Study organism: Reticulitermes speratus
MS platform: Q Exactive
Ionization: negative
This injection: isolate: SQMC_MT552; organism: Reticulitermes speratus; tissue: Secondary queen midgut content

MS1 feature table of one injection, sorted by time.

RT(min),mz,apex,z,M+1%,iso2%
17.03,254.9395,1.8e4,-,-,-
17.03,250.9078,1.5e4,-,-,-
17.03,457.8346,1.4e4,-,-,-
17.03,481.7919,1.4e4,-,-,-
17.08,359.8709,2.4e4,-,-,-
17.08,438.8567,1.4e4,-,-,-
17.10,539.8236,2.3e4,-,-,-
17.10,342.8246,1.8e4,-,-,-
17.10,304.9583,1.7e4,-,-,-
17.10,558.7948,1.6e4,-,-,-
17.13,340.9072,1.6e4,-,-,-
17.13,589.7635,1.5e4,-,-,-
17.13,522.7763,1.4e4,-,-,-
17.13,284.9504,1.4e4,-,-,-
17.16,300.9621,2.3e4,-,-,-
17.16,535.8057,2.0e4,-,-,-
17.16,376.8909,1.9e4,-,-,-
17.16,511.8179,1.7e4,-,-,-
17.19,317.8801,2.5e4,-,-,-
17.19,453.8577,2.3e4,-,-,-
17.19,485.8396,2.1e4,-,-,-
17.19,591.7632,1.9e4,-,-,-
17.19,366.8865,1.4e4,-,-,-
17.22,398.8864,1.8e4,-,-,-
17.22,451.8432,1.8e4,-,-,-
17.22,470.8136,1.7e4,-,-,-
17.22,521.8450,1.7e4,-,-,-
17.22,257.9132,1.6e4,-,-,-
17.25,453.7868,1.9e4,-,-,-
17.25,348.9400,1.8e4,-,-,-
17.25,385.8449,1.6e4,-,-,-
17.25,601.7938,1.5e4,-,-,-
17.25,343.1243,1.4e4,-,-,-
17.28,546.8402,2.2e4,-,-,-
17.28,324.9240,1.8e4,-,-,-
17.28,248.8872,1.4e4,-,-,-
17.31,381.8594,2.0e4,-,-,-
17.31,363.9041,1.4e4,-,-,-
17.34,504.3907,3.0e4,-,-,-
17.34,379.8773,2.4e4,-,-,-
